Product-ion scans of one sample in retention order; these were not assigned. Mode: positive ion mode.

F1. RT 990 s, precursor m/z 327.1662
m/z: 59.968 69.930 95.038 98.903 111.009 116.057 116.924 121.005 125.027 139.018 153.037 164.974 180.040 184.120 213.012 214.034 230.026 232.954 250.063 267.991 293.066 295.156
Relative: 334 802 256 334 366 267 99 188 143 234 333 199 108 317 624 328 155 123 302 1000 871 87

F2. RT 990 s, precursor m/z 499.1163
m/z: 306.026 348.333 352.955 354.974 355.970 365.829 368.961 373.170 385.200 389.881 390.868 397.151 402.059 404.119 411.171 415.155 425.128 438.888 445.835 446.754 467.076 484.957
Relative: 233 335 346 478 375 387 459 356 241 821 570 538 407 297 1000 653 292 415 315 220 682 770

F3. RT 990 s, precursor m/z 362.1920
m/z: 74.020 83.967 86.022 102.006 119.859 129.020 129.877 134.042 139.072 140.906 144.185 152.091 166.111 170.006 196.991 215.062 243.278 245.089 259.120 326.223 330.084 344.085
Relative: 107 51 292 200 293 65 51 39 50 83 51 58 53 136 666 1000 61 91 54 170 44 48

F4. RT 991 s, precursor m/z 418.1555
m/z: 72.899 84.947 87.038 88.074 96.954 112.902 114.977 126.979 133.028 144.943 150.074 154.020 187.007 203.091 245.135 250.149 267.979 268.825 286.128 298.062 356.018 400.266
Relative: 118 869 79 120 329 74 226 405 667 1000 70 232 77 97 131 75 133 85 995 117 91 109

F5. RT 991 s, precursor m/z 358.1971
m/z: 69.943 84.053 86.066 102.108 132.039 148.044 181.001 183.124 184.024 191.122 195.150 197.989 198.978 208.003 209.145 211.114 227.785 229.119 230.005 245.004 265.974 276.270
Relative: 549 70 309 26 205 22 1000 55 60 16 18 22 54 20 457 28 29 322 19 174 19 16

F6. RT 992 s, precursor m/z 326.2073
m/z: 69.970 85.011 86.039 87.928 95.016 97.922 116.063 136.141 151.051 164.956 183.032 189.066 193.156 211.005 213.042 220.060 223.240 229.100 249.033 261.894 266.015 291.278
Relative: 862 18 131 13 16 46 316 15 18 106 601 23 31 87 1000 13 13 47 15 26 11 25

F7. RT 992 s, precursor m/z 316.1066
m/z: 86.008 97.961 115.969 127.976 155.019 157.067 160.982 170.987 173.047 186.977 203.074 206.866 213.058 215.148 217.019 229.111 230.121 234.837 244.953 254.074 280.891 299.009
Relative: 249 163 822 112 163 158 192 129 1000 154 148 114 189 268 157 144 191 109 229 184 224 145

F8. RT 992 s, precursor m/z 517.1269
m/z: 256.012 291.808 314.031 352.389 353.129 354.937 358.009 369.346 372.856 379.060 379.795 386.948 396.909 411.384 415.057 425.105 467.026 484.857 485.842 490.690 498.899 502.981
Relative: 87 65 106 105 81 110 67 59 223 235 85 145 362 63 390 56 393 1000 85 126 81 591

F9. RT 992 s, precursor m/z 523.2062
m/z: 84.913 85.996 90.983 97.009 97.979 98.924 127.058 128.075 144.908 145.906 162.958 163.997 300.103 312.834 323.910 325.211 389.990 400.869 411.104 419.928 421.023 432.437
Relative: 679 200 103 139 47 44 452 78 1000 412 123 146 41 36 50 67 38 30 98 52 28 32

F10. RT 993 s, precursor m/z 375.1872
m/z: 69.937 86.027 86.994 101.940 115.004 129.053 133.044 156.999 183.196 185.062 186.049 186.994 197.040 200.895 213.073 215.035 225.168 227.003 229.184 231.053 243.125 269.984
Relative: 202 379 66 124 40 203 511 116 59 225 60 103 542 40 117 1000 44 56 39 45 80 39

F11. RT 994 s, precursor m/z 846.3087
m/z: 68.924 84.916 97.004 99.063 109.013 114.883 126.900 144.151 145.009 162.917 181.018 193.124 210.969 213.143 223.232 229.081 247.012 252.990 258.896 271.119 288.902 375.264
Relative: 93 670 112 49 25 27 1000 69 647 56 24 29 29 23 99 37 26 19 24 67 51 24

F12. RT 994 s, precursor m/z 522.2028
m/z: 60.896 68.950 72.952 80.993 84.880 90.910 97.028 99.031 108.974 126.933 144.894 162.900 241.072 288.859 325.084
Relative: 11 23 12 11 604 42 139 18 47 434 1000 138 10 17 27

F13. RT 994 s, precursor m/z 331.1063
m/z: 141.020 142.971 144.879 158.914 160.967 176.986 186.897 197.082 204.899 209.065 211.061 222.953 226.002 227.004 228.976 237.104 244.974 246.161 247.067 254.927 258.949 272.969
Relative: 42 138 37 62 185 53 65 42 180 41 54 68 49 447 57 42 1000 66 82 113 78 80

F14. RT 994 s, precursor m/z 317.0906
m/z: 84.047 85.944 126.869 131.988 141.005 142.986 169.017 173.005 174.120 179.025 183.165 189.059 200.007 218.096 227.073 240.970 242.984 244.121 245.045 254.909 256.738 272.969
Relative: 236 872 408 344 416 245 247 317 347 213 471 178 1000 200 788 215 218 184 791 289 262 281

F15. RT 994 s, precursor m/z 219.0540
m/z: 56.890 71.000 80.920 104.968 114.994 120.014 121.063 123.138 125.105 126.977 130.972 135.061 140.851 143.167 146.035 158.918 161.096 173.036 190.981 201.089 203.074 205.104
Relative: 859 476 394 437 539 404 388 498 412 489 731 912 759 949 904 1000 843 703 695 433 530 397

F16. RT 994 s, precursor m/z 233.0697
m/z: 70.893 84.925 94.970 96.116 108.963 114.956 126.936 129.971 133.075 140.866 142.892 143.899 144.859 158.909 160.995 172.951 175.003 176.995 186.993 190.996 205.012 214.998
Relative: 70 96 47 58 68 224 350 251 210 1000 833 133 270 483 1000 217 153 113 118 93 182 88

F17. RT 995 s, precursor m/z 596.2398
m/z: 60.885 72.997 74.993 84.960 90.899 93.068 97.002 102.910 114.986 126.941 129.006 135.041 144.103 144.950 153.090 162.929 255.006 263.709 325.066 384.188 400.992 466.807
Relative: 129 23 174 516 464 522 330 79 70 579 25 52 37 960 19 1000 82 25 23 37 21 18

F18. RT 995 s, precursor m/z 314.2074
m/z: 69.973 71.030 71.951 74.023 90.942 92.007 98.011 111.954 116.048 148.965 149.922 153.154 169.062 171.097 176.987 197.026 198.945 213.085 215.056
Relative: 573 19 83 15 126 79 16 12 33 54 37 12 80 81 10 27 21 155 1000

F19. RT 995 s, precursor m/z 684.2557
m/z: 70.962 84.880 90.973 96.930 98.923 126.961 144.937 162.036 162.999 180.026 181.017 199.004 226.097 227.255 328.209 340.810 355.020 363.050 367.679 396.973 410.293 423.915
Relative: 27 437 136 158 59 397 1000 28 208 40 34 41 32 29 39 31 95 28 40 99 25 30

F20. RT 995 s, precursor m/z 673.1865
m/z: 200.922 218.871 242.941 260.869 266.980 273.035 278.786 285.228 290.949 302.917 321.194 326.865 332.948 341.249 344.940 363.030 364.986 380.941 384.044 393.095 422.999 466.978
Relative: 105 111 90 194 31 103 151 49 48 107 137 66 72 26 90 217 36 316 37 35 1000 28

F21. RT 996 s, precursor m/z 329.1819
m/z: 69.943 72.033 86.964 99.012 124.920 129.076 152.062 167.129 169.112 173.013 184.139 195.103 196.104 206.249 215.058 225.057 249.186 252.092 252.999 267.092 294.140 295.124
Relative: 462 34 49 164 51 25 43 54 55 58 56 135 34 56 593 824 32 85 308 32 66 1000

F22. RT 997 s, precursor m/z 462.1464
m/z: 72.941 85.001 91.007 96.995 140.918 144.977 148.953 166.984 169.126 184.913 211.928 222.989 225.019 285.075 324.929 341.067 342.832 358.907 362.890 365.160 429.247 430.026
Relative: 102 24 100 17 23 19 236 127 15 19 14 28 67 15 89 452 30 1000 39 13 22 15

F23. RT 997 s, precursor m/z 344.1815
m/z: 69.961 72.063 74.938 86.010 88.011 115.987 125.025 155.028 167.011 173.057 181.061 185.008 195.966 208.913 213.211 215.204 229.143 231.006 245.027 267.033 309.059 327.038
Relative: 1000 141 77 188 88 65 113 109 147 70 197 729 116 149 112 97 658 652 74 145 186 229

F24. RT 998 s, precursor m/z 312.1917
m/z: 71.879 94.998 98.039 111.033 116.093 125.015 125.963 141.016 151.903 158.919 169.122 187.096 195.004 197.074 208.957 213.023 215.032 229.791 234.004 236.802
Relative: 78 15 55 12 162 27 12 15 11 12 162 17 18 52 12 1000 12 10 13 12

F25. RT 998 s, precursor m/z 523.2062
m/z: 84.929 85.903 91.027 97.052 97.966 126.955 127.962 144.889 145.871 162.978 163.924 185.082 230.015 284.221 326.039 351.093 368.052 377.321 390.179 393.165 419.740 466.956
Relative: 653 228 40 170 64 363 220 1000 396 161 75 29 28 32 59 31 37 51 34 30 51 45

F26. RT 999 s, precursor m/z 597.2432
m/z: 60.935 84.919 85.956 91.037 91.953 93.007 94.007 96.932 98.032 126.991 127.923 129.984 145.041 146.027 162.960 163.929 211.963 255.130 256.022 341.093 464.337 474.865
Relative: 73 513 68 501 72 562 43 334 76 512 253 47 1000 443 919 363 42 75 60 42 52 42

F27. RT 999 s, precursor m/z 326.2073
m/z: 67.973 69.912 86.047 87.115 98.009 98.885 116.076 120.946 126.047 165.121 183.041 187.051 201.845 211.111 213.027 217.256 222.106 229.137 233.963 253.173 265.876 326.208
Relative: 12 943 181 15 37 14 272 31 46 96 683 17 13 71 1000 12 16 51 18 14 14 47

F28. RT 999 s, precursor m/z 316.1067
m/z: 69.900 72.046 83.036 114.065 116.116 129.067 148.963 156.953 165.137 167.892 171.147 172.992 182.906 185.019 203.088 215.233 217.051 234.812 236.029 245.185 262.955 280.988
Relative: 387 197 114 105 607 221 105 97 101 113 105 1000 128 95 515 227 314 127 835 99 108 132

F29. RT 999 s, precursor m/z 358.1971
m/z: 73.002 83.929 85.969 102.058 132.171 147.994 173.947 181.021 183.063 199.108 208.243 209.014 209.965 211.226 211.955 214.008 227.238 229.180 230.033 245.073 322.091 340.215
Relative: 25 77 324 56 230 32 25 1000 81 116 29 658 62 31 31 25 72 375 22 406 30 28

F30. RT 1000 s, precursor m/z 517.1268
m/z: 239.068 283.946 351.228 352.961 371.149 372.878 387.031 395.146 395.943 397.080 415.243 417.023 467.014 483.495 484.778 485.453 486.674 493.066 494.771 499.297 502.891 511.417
Relative: 72 55 53 88 54 162 64 77 63 425 307 60 152 73 1000 92 89 70 63 70 144 102

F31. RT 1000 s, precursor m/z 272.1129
m/z: 67.936 83.014 93.029 94.985 113.986 125.038 134.929 137.056 143.953 148.099 156.022 163.104 176.133 176.945 180.007 190.041 194.104 211.976 219.058 226.131 237.147 239.995
Relative: 141 106 235 101 1000 94 109 101 89 100 160 115 155 163 264 105 690 89 100 708 101 139

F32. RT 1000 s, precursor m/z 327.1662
m/z: 59.957 69.944 71.006 86.931 95.066 98.879 111.038 116.051 121.012 124.984 138.999 152.982 162.972 178.073 183.161 184.042 213.058 214.199 232.929 250.100 268.072 293.086
Relative: 356 811 126 155 202 581 298 402 118 396 135 261 103 140 295 521 800 569 142 279 784 1000

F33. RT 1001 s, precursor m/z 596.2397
m/z: 72.910 74.923 84.893 90.904 91.922 92.949 96.930 98.935 102.869 109.026 114.979 117.010 126.871 135.084 144.935 152.878 162.912 181.833 254.741 273.988 429.807
Relative: 54 126 506 505 12 459 282 34 72 12 33 25 576 15 913 25 1000 13 47 11 14

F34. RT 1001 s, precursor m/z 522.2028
m/z: 72.943 84.891 90.980 96.962 98.968 109.104 126.933 144.142 145.029 162.874 325.055 418.943 431.986
Relative: 19 662 60 164 37 50 467 57 1000 140 31 17 11

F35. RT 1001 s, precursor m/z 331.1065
m/z: 70.020 104.952 129.021 140.936 142.874 160.918 181.098 186.904 196.196 197.074 204.980 208.952 211.266 224.972 226.202 227.062 228.889 244.853 245.746 246.984 255.097 273.015
Relative: 70 72 58 59 142 240 65 112 264 174 199 115 70 71 113 565 113 1000 67 73 66 64

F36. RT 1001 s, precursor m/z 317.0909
m/z: 69.988 86.049 115.983 117.071 129.091 132.044 141.116 142.866 154.992 173.111 182.858 200.088 202.973 204.028 213.123 228.048 237.127 244.879 252.984 255.035 282.963 299.011
Relative: 201 1000 338 171 177 399 281 270 712 184 150 755 157 201 276 181 345 455 246 200 171 295

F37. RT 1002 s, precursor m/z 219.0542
m/z: 57.897 80.892 93.031 94.978 100.936 106.948 109.143 131.127 133.035 141.040 143.149 144.895 146.031 149.023 157.049 160.885 169.900 175.029 177.046 187.012 190.795 203.222
Relative: 112 150 242 316 160 132 138 667 629 423 160 135 1000 406 223 593 153 353 213 210 164 271

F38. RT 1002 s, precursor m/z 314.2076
m/z: 69.909 71.967 73.896 90.933 91.978 116.020 148.937 149.893 152.986 155.095 169.048 171.061 197.163 213.034 215.024
Relative: 546 85 14 91 86 37 52 63 18 15 101 67 35 120 1000

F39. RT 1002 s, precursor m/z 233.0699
m/z: 61.925 84.964 109.063 114.902 120.868 127.048 127.903 128.859 129.979 132.895 140.972 142.922 145.026 152.935 158.971 160.929 172.990 174.010 176.865 187.017 204.921 215.964
Relative: 120 71 71 154 74 206 603 92 323 102 389 423 162 82 238 1000 119 189 99 116 154 73

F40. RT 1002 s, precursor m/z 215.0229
m/z: 67.001 69.884 74.091 81.020 82.922 84.919 94.975 106.945 109.076 110.937 116.021 119.162 123.009 136.884 139.112 141.044 151.053 160.894 169.159 172.950 183.037 198.053
Relative: 396 1000 834 583 420 537 573 495 714 374 471 317 779 269 262 334 393 228 300 228 280 810

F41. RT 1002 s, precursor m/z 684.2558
m/z: 84.895 96.878 98.887 108.986 126.859 144.920 163.023 193.121 223.181 241.047 280.951 287.198 288.981 297.940 324.941 346.840 350.114 358.768 397.253 420.053 503.109 506.883
Relative: 453 211 54 31 297 1000 103 14 15 14 21 16 51 17 49 21 15 38 17 28 15 21

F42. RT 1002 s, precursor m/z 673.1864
m/z: 200.956 212.878 251.066 260.970 272.935 278.243 279.317 285.031 292.953 308.035 326.866 345.032 363.110 381.418 393.864 399.089 411.660 423.086 427.078 431.100 468.014 501.028
Relative: 86 130 100 207 171 202 117 191 161 123 217 81 381 96 99 97 88 1000 104 74 106 83

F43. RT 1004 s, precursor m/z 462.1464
m/z: 72.909 84.962 90.861 105.113 141.044 144.899 148.901 166.982 223.148 224.992 251.065 261.993 290.172 324.940 340.949 341.890 342.918 357.899 358.852 360.401 361.217 428.980
Relative: 101 37 114 15 30 65 171 94 30 83 17 16 27 74 403 19 54 13 1000 14 13 34

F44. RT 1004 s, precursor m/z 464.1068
m/z: 59.937 72.900 84.021 95.984 98.019 107.939 108.967 125.900 127.088 137.974 143.980 148.977 167.966 185.961 203.983 213.033 223.038 224.968 342.995 358.987 360.013 360.957
Relative: 95 36 59 36 87 36 31 412 40 750 1000 67 230 869 300 33 32 49 145 141 72 457

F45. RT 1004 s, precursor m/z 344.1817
m/z: 69.893 72.042 74.998 83.050 84.966 86.045 90.958 124.987 168.044 181.104 183.115 184.960 196.092 210.887 212.979 215.117 229.204 230.999 237.077 267.190 309.014 327.048
Relative: 884 59 74 61 54 228 54 54 50 141 79 330 60 63 53 68 327 1000 55 63 126 139

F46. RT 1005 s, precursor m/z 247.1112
m/z: 69.948 73.929 102.879 103.928 108.983 115.005 116.022 126.898 140.944 143.063 158.908 160.833 162.824 169.024 171.017 174.877 177.035 181.996 190.899 199.054 201.074 204.842
Relative: 225 28 141 689 32 40 1000 52 104 178 156 192 65 26 52 36 54 107 28 93 66 105

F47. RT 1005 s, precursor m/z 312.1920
m/z: 69.978 72.015 91.023 105.014 107.024 116.117 125.990 168.953 183.036 190.950 194.960 197.199 207.918 209.105 211.000 213.033 216.119 231.127 249.077 266.191 278.082 295.216
Relative: 620 97 21 14 15 156 36 169 15 12 13 66 25 23 12 1000 14 12 12 25 15 21

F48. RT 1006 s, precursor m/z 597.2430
m/z: 60.903 72.900 84.926 90.912 91.915 92.900 96.892 126.896 128.034 144.978 145.917 162.934 163.890 255.936 319.397 356.946 375.012 399.017 406.931 416.440 446.998 519.168
Relative: 196 107 433 279 110 517 64 526 91 692 164 1000 175 119 101 69 74 57 108 58 58 57

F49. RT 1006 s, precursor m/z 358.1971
m/z: 69.954 84.007 85.933 132.101 132.889 147.979 173.149 180.074 181.086 183.223 194.991 199.200 209.064 210.038 211.116 227.285 229.071 245.065 249.273 291.254 322.387 340.147
Relative: 972 81 351 217 23 24 43 45 1000 82 30 89 568 36 42 48 452 754 34 29 40 58

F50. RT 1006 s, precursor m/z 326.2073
m/z: 69.966 86.000 98.084 98.864 116.078 126.074 164.981 172.939 183.098 192.929 195.107 200.099 205.872 211.098 213.032 215.051 229.056 254.950 268.234 289.030
Relative: 732 128 28 10 234 14 100 23 459 19 14 12 10 46 1000 15 23 16 12 11

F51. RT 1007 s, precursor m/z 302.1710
m/z: 59.917 69.960 72.061 85.967 88.068 99.022 113.864 116.087 127.045 143.023 156.968 159.019 167.088 169.047 185.021 187.071 198.910 203.140 213.081 215.157 258.085 284.346
Relative: 76 873 155 272 24 24 34 219 74 60 568 252 47 57 200 44 172 32 45 1000 57 25

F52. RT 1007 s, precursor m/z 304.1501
m/z: 72.004 83.983 86.063 102.133 109.021 111.023 117.892 129.106 133.049 138.054 141.019 155.128 155.983 156.997 169.047 175.099 182.982 184.095 200.088 201.080 214.076 239.983
Relative: 115 48 562 34 28 411 84 75 44 57 288 33 209 27 58 72 150 80 29 1000 28 30

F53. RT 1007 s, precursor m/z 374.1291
m/z: 69.972 84.876 96.941 99.115 102.085 126.027 126.920 140.995 144.924 148.054 159.001 168.002 181.089 183.971 186.007 204.020 209.047 212.006 212.963 229.955 245.044 247.937
Relative: 295 452 211 128 137 123 245 1000 266 143 241 154 404 281 184 147 349 184 169 728 347 148

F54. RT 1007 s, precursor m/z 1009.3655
m/z: 61.046 84.944 109.999 111.044 126.967 128.029 138.978 144.935 145.979 162.041 162.980 163.996 245.256 275.181
Relative: 33 662 98 55 494 198 45 1000 232 67 513 32 67 37

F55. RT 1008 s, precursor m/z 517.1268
m/z: 152.920 173.938 204.198 345.391 349.923 352.927 356.803 373.067 378.854 381.010 387.018 397.059 415.180 421.927 428.901 439.351 448.777 484.946 491.742 492.881 502.845 503.717
Relative: 93 170 93 111 100 211 174 170 133 108 138 496 148 111 91 91 121 1000 124 122 492 101

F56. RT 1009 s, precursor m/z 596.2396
m/z: 60.968 72.932 75.017 84.967 91.031 92.999 96.904 98.906 114.941 126.930 135.122 144.951 162.886 182.110 191.030 231.089 255.210 263.144 272.333 336.262 352.992 475.059
Relative: 89 94 45 370 410 394 201 28 37 407 33 1000 857 131 49 28 36 300 25 33 33 52

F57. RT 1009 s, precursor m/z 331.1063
m/z: 59.913 105.039 129.046 142.901 160.987 176.999 181.120 186.940 196.135 197.119 205.107 214.149 224.036 225.033 226.127 226.988 244.900 254.897 267.099 272.733 285.020 287.062
Relative: 117 267 117 182 158 125 250 131 430 286 203 139 174 208 296 325 1000 122 161 126 144 154

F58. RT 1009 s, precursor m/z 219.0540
m/z: 56.963 82.942 83.936 99.066 108.870 120.981 123.066 127.104 129.949 130.894 134.987 137.089 144.931 145.962 147.021 154.995 158.906 160.996 175.093 184.024 190.792 203.073
Relative: 316 141 178 572 139 367 143 308 146 366 274 233 330 1000 188 131 236 553 171 134 161 842

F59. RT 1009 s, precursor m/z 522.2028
m/z: 72.919 84.927 90.922 96.919 98.923 108.875 115.063 127.021 144.878 162.984 174.129 241.000 272.006 320.083 325.303 327.345 345.755 346.917 401.096 418.874 423.965 457.299
Relative: 22 688 312 260 44 45 20 483 1000 481 33 20 41 21 14 21 41 34 30 74 22 31

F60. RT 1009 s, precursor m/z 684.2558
m/z: 68.965 85.066 90.960 97.111 126.943 144.901 162.907 220.908 239.087 242.051 243.783 272.023 285.024 298.843 325.225 355.027 358.993 423.929 463.916 474.053 492.762 597.950
Relative: 61 414 34 80 216 1000 320 99 28 28 27 31 43 31 40 41 28 38 68 51 50 32

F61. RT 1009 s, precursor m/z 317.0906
m/z: 84.972 110.072 115.153 116.005 117.155 130.041 141.035 155.029 173.006 174.200 181.994 183.082 186.035 188.975 200.119 203.085 203.981 217.253 227.004 237.154 267.002 272.008
Relative: 88 149 84 202 74 89 209 153 146 193 101 125 104 77 138 91 81 70 203 1000 70 76

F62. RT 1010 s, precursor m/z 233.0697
m/z: 71.943 84.929 100.080 114.955 123.061 126.950 127.988 129.914 132.878 141.057 142.988 144.878 158.927 160.840 169.050 173.103 173.930 174.840 176.802 187.152 205.022 214.986
Relative: 100 219 274 302 106 376 1000 690 142 906 652 151 481 761 103 203 133 156 109 142 315 172

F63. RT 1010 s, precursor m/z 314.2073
m/z: 69.898 71.928 73.962 90.946 91.921 110.961 116.074 127.068 149.023 149.952 153.046 154.903 169.067 171.068 197.118 199.087 211.137 213.042 215.062 254.842 279.937 296.066
Relative: 798 139 42 429 272 51 114 28 119 147 32 23 98 313 32 83 33 458 1000 34 26 23

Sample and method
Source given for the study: grassland soil
Mass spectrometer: Orbitrap Fusion
Study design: Water extract of grassland soil from a prairie biological station was analysed by LC-MS as a tutorial dataset.
Preparation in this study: Soil extracted with water; analysed by LC-MS on an Orbitrap Fusion.
Sample: material: soil; method: Orbitrap Fusion; extract: water; setting: prairie grassland
Study: Konza Prairie soil LCMS analysis
Tags: soil, metals, grassland
